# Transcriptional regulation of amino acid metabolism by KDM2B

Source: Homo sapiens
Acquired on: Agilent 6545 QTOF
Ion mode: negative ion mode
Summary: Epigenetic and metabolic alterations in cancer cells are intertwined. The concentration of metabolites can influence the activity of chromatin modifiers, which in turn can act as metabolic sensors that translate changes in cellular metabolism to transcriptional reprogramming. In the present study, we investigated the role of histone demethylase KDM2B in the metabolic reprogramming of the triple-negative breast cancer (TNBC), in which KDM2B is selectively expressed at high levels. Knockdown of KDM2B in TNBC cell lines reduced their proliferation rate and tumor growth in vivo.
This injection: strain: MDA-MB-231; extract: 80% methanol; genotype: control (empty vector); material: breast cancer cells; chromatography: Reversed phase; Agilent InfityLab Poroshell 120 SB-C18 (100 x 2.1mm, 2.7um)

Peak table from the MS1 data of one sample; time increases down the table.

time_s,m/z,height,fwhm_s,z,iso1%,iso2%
699,215.0416,4.0e4,5,-,-,-
701,245.1394,4.6e4,6,-,-,-
701,228.9896,4.5e4,5,-,-,-
701,231.1600,3.5e4,5,-,-,-
702,268.9854,1.1e5,58,1,7,-
705,343.0199,1.1e5,9,-,-,-
705,397.0301,1.2e5,124,1,18,-
705,1034.5490,1.1e5,3,2,92,-
706,427.0212,6.0e4,7,-,-,-
706,207.0461,4.2e4,11,-,-,-
707,321.0571,1.1e5,9,-,-,-
707,289.1654,6.9e4,4,-,-,-
708,387.0260,2.9e5,146,-,-,-
708,329.0044,1.6e5,48,-,-,-
708,446.8930,3.7e4,11,1,22,49
708,160.9754,5.1e4,5,-,-,-
709,215.1283,2.0e5,5,-,-,-
709,292.9868,8.1e4,9,-,-,-
709,461.0071,5.7e4,43,1,18,-
710,358.9956,3.4e5,94,1,10,-
710,365.0237,1.2e5,71,-,-,-
710,283.0007,1.1e5,141,-,-,-
710,289.0085,8.3e4,36,-,-,-
710,245.0018,7.8e4,14,-,-,-
710,375.0088,7.1e4,6,-,-,-
711,176.9972,1.4e5,30,-,-,-
711,259.1551,1.1e5,4,1,15,-
711,317.0231,9.0e4,46,-,-,-
711,325.0102,8.4e4,7,-,-,-
711,529.0141,3.5e4,48,-,-,-
712,337.0290,2.5e5,189,-,-,-
712,188.9508,1.5e5,10,-,-,-
712,451.0026,1.1e5,25,-,-,-
712,253.1079,1.1e5,6,1,20,-
712,459.0481,6.2e4,44,1,21,-
713,287.0123,1.2e5,103,-,-,-
713,406.9970,7.8e4,45,-,-,-
713,435.0284,7.3e4,13,-,-,-
713,293.0037,5.5e4,34,-,-,-
713,271.1556,4.4e4,7,-,-,-
714,403.1977,8.1e4,7,1,25,-
714,193.0899,7.0e4,4,-,-,-
714,207.0461,5.3e4,9,-,-,-
714,161.0446,5.1e4,9,-,-,-
714,214.9931,4.7e4,11,-,-,-
714,273.1710,4.2e4,4,-,-,-
714,371.0149,1.5e5,104,-,-,-
714,347.0134,7.9e4,20,-,-,-
714,296.1478,7.4e4,4,-,-,-
714,511.0237,4.4e4,52,-,-,-
715,415.0217,1.6e5,152,-,-,-
715,279.1271,1.3e5,5,-,-,-
715,461.0446,6.2e4,4,-,-,-
715,421.1870,5.0e4,4,-,-,-
716,372.2295,7.2e4,5,-,-,-
716,418.2346,1.2e5,5,1,26,-
717,278.9876,1.2e5,41,-,-,-
717,587.7632,1.0e5,4,2,64,-
717,343.1588,5.3e4,5,1,20,-
717,229.0088,4.1e4,11,-,-,-
717,435.0284,6.3e4,3,-,-,-
717,251.0541,5.2e4,5,-,-,-
717,414.1518,3.5e4,7,-,-,-
718,326.9889,3.1e5,34,1,9,-
718,361.0106,2.0e5,50,1,12,-
718,312.9907,6.5e4,6,-,-,-
718,529.0139,4.3e4,5,-,-,-
718,541.0154,3.7e4,7,-,-,-
719,259.1551,8.4e4,6,-,-,-
719,258.1713,8.2e4,5,-,-,-
719,329.1900,4.9e4,6,-,-,-
719,188.9323,4.6e4,7,-,-,-
719,215.1283,8.1e4,6,-,-,-
720,339.1559,1.2e5,5,1,22,-
720,173.0448,6.7e4,8,-,-,-
720,343.0036,2.1e5,19,1,11,-
720,293.1507,1.6e5,4,-,-,-
720,503.2146,1.1e5,5,1,26,-
720,186.9978,6.4e4,32,-,-,-
720,517.0322,3.6e4,3,-,-,-
721,177.0184,1.3e5,4,-,-,-
721,461.0071,6.0e4,7,-,-,-
721,515.0162,4.4e4,10,-,-,-
721,273.1347,3.9e4,7,-,-,-
722,139.0001,3.6e4,87,-,-,-
723,284.9964,1.0e5,124,-,-,-
723,348.9936,8.6e4,3,-,-,-
723,193.0297,5.7e4,13,-,-,-
723,269.0852,2.0e5,5,1,18,-
723,320.9985,1.8e5,70,-,-,-
723,253.0103,5.4e4,27,1,12,-
723,537.0007,3.5e4,5,-,-,-
724,251.0926,2.6e5,5,1,15,-
724,435.0088,7.4e4,8,-,-,-
724,521.0445,3.6e4,17,-,-,-
725,173.0270,1.0e5,14,-,-,-
725,526.1664,4.6e4,5,-,-,-
726,406.0207,5.1e4,106,-,-,-
727,160.9754,5.0e4,5,-,-,-
727,245.0018,1.1e5,18,-,-,-
727,279.0062,6.9e4,21,-,-,-
727,206.0165,4.9e4,22,-,-,-
727,533.0271,4.5e4,71,-,-,-
728,259.1551,3.4e5,4,1,14,-
728,228.9897,4.0e4,9,-,-,-
729,287.1506,2.1e5,5,1,15,-
729,349.0288,7.0e4,5,-,-,-
729,222.0848,5.0e4,4,-,-,-
729,187.0965,4.2e4,6,-,-,-
730,315.0073,1.1e5,68,-,-,-
730,344.9965,8.5e4,13,-,-,-
730,188.9324,4.6e4,25,-,-,-
730,388.0298,3.9e4,102,-,-,-
730,242.9431,3.8e4,10,-,-,-
731,445.0326,9.6e4,124,-,-,-
731,333.0179,9.2e4,12,-,-,-
731,299.0122,6.2e4,58,1,14,-
731,224.9943,6.1e4,10,-,-,-
732,489.0218,5.6e4,5,1,16,-
732,300.9917,1.2e5,131,-,-,-
732,250.9945,5.7e4,4,-,-,-
734,162.9815,8.0e4,243,-,-,-
734,241.1445,7.7e4,5,-,-,-
734,459.0482,5.6e4,10,-,-,-
734,215.0416,5.3e4,8,-,-,-
734,298.9968,5.2e4,5,-,-,-
735,332.9984,1.0e5,13,-,-,-
735,272.1867,8.2e4,5,-,-,-
735,523.0238,5.4e4,65,-,-,-
735,160.9754,4.9e4,6,-,-,-
735,547.0416,3.7e4,3,-,-,-
736,288.9917,8.3e4,5,-,-,-
736,267.0061,6.4e4,87,-,-,-
736,186.9977,3.9e4,6,-,-,-
736,370.9608,3.0e5,4,1,8,-
736,551.0168,4.2e4,65,-,-,-
737,328.9879,1.4e5,10,-,-,-
737,509.0438,7.4e4,63,-,-,-
737,281.0455,7.1e4,14,-,-,-
737,282.9826,1.7e5,13,1,7,-
738,335.0134,1.3e5,169,-,-,-
738,407.0163,1.0e5,25,-,-,-
738,206.0165,5.0e4,7,-,-,-
738,521.0086,3.6e4,10,-,-,-
739,403.0211,1.2e5,70,-,-,-
739,449.0062,1.1e5,109,-,-,-
739,466.9980,7.8e4,65,-,-,-
739,402.0449,4.4e4,63,-,-,-
739,543.0293,4.1e4,48,-,-,-
739,537.0382,4.0e4,25,-,-,-
739,420.0361,3.7e4,86,-,-,-
740,289.0084,7.8e4,7,-,-,-
740,541.0150,5.1e4,9,-,-,-
740,344.9795,1.5e5,7,-,-,-
741,356.9994,2.4e5,47,1,12,-
741,401.0052,1.9e5,95,-,-,-
741,273.1711,6.7e4,8,-,-,-
741,244.9851,6.4e4,3,-,-,-
741,311.0129,5.6e4,6,-,-,-
741,161.0446,4.9e4,4,-,-,-
741,194.0298,4.0e4,134,-,-,-
741,371.0150,1.2e5,3,-,-,-
741,517.0314,4.3e4,7,-,-,-
741,549.0018,3.8e4,21,-,-,-
742,369.0351,1.8e5,20,-,-,-
742,353.0040,1.6e5,142,-,-,-
742,280.9833,1.4e5,8,-,-,-
742,271.1555,1.1e5,5,1,18,-
742,399.0091,1.0e5,6,-,-,-
743,543.0117,4.0e4,8,-,-,-
743,380.9988,8.0e4,8,-,-,-
743,252.9899,4.1e4,6,-,-,-
744,245.0019,7.5e4,3,-,-,-
744,401.0885,2.6e5,3,-,-,-
744,268.9856,1.2e5,7,1,8,-
744,329.0041,1.0e5,63,-,-,-
744,251.0539,6.6e4,14,-,-,-
744,493.0496,6.3e4,5,1,18,-
744,285.1707,4.9e4,19,-,-,-
745,288.9918,1.0e5,11,-,-,-
745,283.0007,8.2e4,43,-,-,-
745,313.0107,7.2e4,30,-,-,-
747,331.0023,6.5e4,3,-,-,-
747,279.0531,7.2e4,12,-,-,-
748,207.0461,6.1e4,27,-,-,-
748,243.0057,4.6e4,29,-,-,-
748,160.9754,5.1e4,10,-,-,-
749,295.0004,8.9e4,84,-,-,-
749,193.0297,6.2e4,20,-,-,-
749,213.1490,5.5e4,5,-,-,-
749,287.1506,5.5e4,6,-,-,-
749,228.9897,4.8e4,21,-,-,-
749,573.0198,4.3e4,35,-,-,-
750,251.0959,2.9e5,4,1,9,-
750,240.9901,1.8e5,12,1,8,-
750,281.0457,7.8e4,8,-,-,-
750,238.0718,7.3e4,7,-,-,-
750,224.9942,4.0e4,14,-,-,-
750,473.1924,1.8e5,10,1,27,9
750,477.0380,9.3e4,101,-,-,-
750,425.0256,7.2e4,85,-,-,-
750,489.0378,5.2e4,13,1,32,-
751,453.0178,1.6e5,62,1,16,-
751,344.9796,1.1e5,11,-,-,-
752,401.0048,1.9e5,93,-,-,-
752,368.9993,1.6e5,8,-,-,-
752,186.9978,5.6e4,9,-,-,-
752,305.1510,4.5e4,3,-,-,-
752,543.0116,4.1e4,7,-,-,-
752,371.0150,1.2e5,11,-,-,-
752,463.0228,1.2e5,141,-,-,-
752,351.1569,1.0e5,4,1,19,-
752,402.0447,4.6e4,99,-,-,-
753,379.0012,2.0e5,73,-,-,-
753,332.9984,1.2e5,55,-,-,-
753,445.0121,1.1e5,114,-,-,-
753,199.1331,1.0e5,6,-,-,-
753,395.0148,9.5e4,137,-,-,-
753,311.1325,5.4e4,10,-,-,-
753,269.1395,5.1e4,9,-,-,-
753,512.2695,3.7e4,6,1,37,-
754,360.9943,2.0e5,12,-,-,-
754,406.9968,1.1e5,24,1,11,-
754,297.1344,5.9e4,5,-,-,-
754,231.1601,3.5e4,6,-,-,-
754,253.0102,3.8e4,10,-,-,-
755,229.0087,3.9e4,5,-,-,-
756,417.2142,1.2e5,5,1,32,-
756,338.9887,1.9e5,16,-,-,-
756,346.9952,1.6e5,22,-,-,-
756,369.0352,1.4e5,5,-,-,-
756,393.0180,1.0e5,74,-,-,-
756,206.0165,5.7e4,9,-,-,-
756,561.0189,4.0e4,4,-,-,-
757,419.0329,2.3e5,137,-,-,-
757,451.0390,1.9e5,19,-,-,-
757,288.9917,9.2e4,12,-,-,-
757,349.0113,8.0e4,67,-,-,-
757,425.0068,7.6e4,7,-,-,-
758,320.9985,1.3e5,4,-,-,-
758,367.0196,1.3e5,92,1,14,-
758,464.1868,4.8e4,5,-,-,-
758,286.2023,4.1e4,4,-,-,-
758,347.2437,4.1e4,4,-,-,-
759,280.9838,8.4e4,3,-,-,-
759,201.1127,6.3e4,5,-,-,-
761,403.0020,1.3e5,28,-,-,-
761,399.0260,1.3e5,19,-,-,-
761,411.0079,1.2e5,106,-,-,-
761,312.9909,7.8e4,50,-,-,-
761,259.1551,7.6e4,6,-,-,-
761,489.0377,5.8e4,5,-,-,-
761,161.0445,5.2e4,6,-,-,-
761,253.0101,3.6e4,9,-,-,-
762,447.0273,1.7e5,132,-,-,-
762,265.0325,9.3e4,10,-,-,-
762,871.4963,5.6e4,4,1,46,39
762,490.9975,5.5e4,11,-,-,-
762,299.1868,4.3e4,4,-,-,-
762,228.9898,4.1e4,11,-,-,-
763,374.9902,1.9e5,55,-,-,-
763,493.0132,8.6e4,43,-,-,-
763,201.1489,4.7e4,4,-,-,-
763,371.0149,1.1e5,4,-,-,-
763,365.0236,9.1e4,5,-,-,-
763,206.0495,7.0e4,47,-,-,-
763,403.2343,3.5e4,4,-,-,-
764,369.0350,1.6e5,19,-,-,-
764,272.1867,7.7e4,4,-,-,-
764,517.0313,6.1e4,21,-,-,-
764,268.9855,5.9e4,24,-,-,-
764,310.9946,5.9e4,57,-,-,-
764,521.0438,5.5e4,34,-,-,-
764,303.1817,4.6e4,5,-,-,-
765,573.0195,5.1e4,16,-,-,-
765,160.9755,5.0e4,12,-,-,-
765,376.9852,1.8e5,40,1,9,-
765,451.0026,1.8e5,4,-,-,-
765,331.0010,9.4e4,17,-,-,-
765,297.1470,6.7e4,7,-,-,-
765,209.1539,6.6e4,4,-,-,-
766,325.0092,1.4e5,86,-,-,-
766,298.9937,1.4e5,9,-,-,-
766,459.0276,8.1e4,15,-,-,-
767,96.9681,3.6e5,29,-,-,-
767,244.0016,5.2e4,8,-,-,-
767,392.0046,5.0e4,83,-,-,-
767,271.1915,3.5e4,8,-,-,-
768,506.1786,5.1e4,8,-,-,-
769,264.9914,7.1e4,2,-,-,-
769,285.1706,4.5e4,6,-,-,-
770,407.0146,1.2e5,8,-,-,-
770,193.0298,6.9e4,6,-,-,-
771,513.0184,1.3e5,126,-,-,-
771,659.0360,3.6e4,3,-,-,-
771,413.0049,1.1e5,146,-,-,-
771,244.9851,7.8e4,41,-,-,-
771,623.0160,4.0e4,25,-,-,-
771,498.1709,3.9e4,4,-,-,-
772,465.0181,2.2e5,115,-,-,-
772,356.9986,1.6e5,62,-,-,-
772,417.0173,1.5e5,128,-,-,-
772,461.0443,9.9e4,76,-,-,-
772,229.0089,5.3e4,9,-,-,-
772,438.0263,4.3e4,63,-,-,-
772,287.1504,3.8e4,6,-,-,-
772,469.0292,2.9e5,108,-,-,-
772,408.9921,2.2e5,81,-,-,-
772,433.0114,1.8e5,156,1,16,-
772,403.0206,1.2e5,5,-,-,-
772,388.1061,1.1e5,5,-,-,-
772,288.1816,9.9e4,4,-,-,-
772,493.0495,8.2e4,16,-,-,-
772,292.0493,8.1e4,420,-,-,-
772,541.0506,6.4e4,76,-,-,-
772,555.0291,5.4e4,60,-,-,-
772,340.1535,5.1e4,5,-,-,-
772,399.2019,4.5e4,5,-,-,-
772,264.1581,4.1e4,3,-,-,-
772,601.0132,3.7e4,38,-,-,-
773,455.0149,3.3e5,110,-,-,-
773,485.3602,2.0e5,4,1,31,-
773,389.0053,1.5e5,161,-,-,-
773,429.0365,1.3e5,90,-,-,-
773,495.0286,1.2e5,118,1,20,-
773,399.0087,1.1e5,5,-,-,-
773,348.2009,8.6e4,5,-,-,-
773,318.0677,8.3e4,80,-,-,-
773,372.1343,7.8e4,4,-,-,-
773,300.1344,7.6e4,5,-,-,-
773,289.0084,7.5e4,35,-,-,-
773,525.0196,7.0e4,59,-,-,-
773,583.0234,4.5e4,45,-,-,-
773,197.8073,3.6e4,6,-,-,-
774,437.0233,3.0e5,118,-,-,-
774,451.0390,2.2e5,69,-,-,-
774,385.0114,1.5e5,146,-,-,-
774,399.0260,1.3e5,20,-,-,-
774,397.0112,1.3e5,33,-,-,-
774,365.0043,1.1e5,65,-,-,-
774,427.0206,1.0e5,102,-,-,-
774,477.0183,9.8e4,15,-,-,-
774,317.0029,9.0e4,92,-,-,-
774,311.0128,7.1e4,7,-,-,-
774,587.0364,6.2e4,29,-,-,-
774,293.0454,5.5e4,7,-,-,-
775,559.0407,8.7e4,80,-,-,-
775,326.9890,7.2e4,4,-,-,-
775,257.1761,5.7e4,7,-,-,-
775,197.0025,3.9e4,15,-,-,-
776,253.0105,3.8e4,5,-,-,-
776,347.1972,1.2e5,5,-,-,-
777,193.0993,1.7e5,7,-,-,-
778,230.0539,9.2e4,69,-,-,-
778,509.0435,9.1e4,19,-,-,-
778,380.9987,7.5e4,8,-,-,-
778,120.0442,5.3e4,5,-,-,-
778,573.0573,5.2e4,21,1,39,-
778,164.9264,5.1e4,13,-,-,-
778,348.0599,4.5e4,26,-,-,-
778,605.0260,4.1e4,17,-,-,-
778,357.1745,4.1e4,6,-,-,-
778,425.0070,9.8e4,8,-,-,-
778,549.0012,5.5e4,32,-,-,-
779,871.4963,1.5e5,4,1,42,50
779,481.0133,1.3e5,126,-,-,-
779,531.0106,1.0e5,78,1,18,-
779,251.0536,9.8e4,10,-,-,-
779,303.0566,8.6e4,4,-,-,-
780,265.0326,1.0e5,23,-,-,-
780,425.0243,9.0e4,26,-,-,-
780,194.0298,7.2e4,66,-,-,-
780,309.1713,5.0e4,5,-,-,-
780,187.0426,4.7e4,22,-,-,-
780,283.1917,3.8e4,17,-,-,-
780,242.9431,3.7e4,73,-,-,-
780,252.9896,7.7e4,6,-,-,-
780,160.9755,5.4e4,13,-,-,-
780,287.1865,5.1e4,4,-,-,-
780,531.2456,4.1e4,6,-,-,-
781,164.8351,5.8e4,15,-,-,-
782,301.1656,1.2e5,5,1,22,-
782,250.9945,1.1e5,4,-,-,-
782,299.1862,7.9e4,12,-,-,-
782,259.1917,4.2e4,4,-,-,-
783,377.0038,9.7e4,3,-,-,-
783,273.1711,1.7e5,5,1,19,-
784,463.0228,1.1e5,15,-,-,-
784,485.0256,1.1e5,47,1,18,-
784,344.9974,1.1e5,57,-,-,-
784,392.9993,9.2e4,7,-,-,-
784,304.2135,7.3e4,5,-,-,-
784,313.1482,6.7e4,8,-,-,-
784,269.0027,4.3e4,12,-,-,-
785,488.0234,5.0e4,19,-,-,-
785,318.1457,1.5e5,4,-,-,-
785,223.1336,7.7e4,5,-,-,-
786,322.9933,1.5e5,32,-,-,-
786,524.2445,4.4e4,4,-,-,-
786,381.0172,8.8e4,37,-,-,-
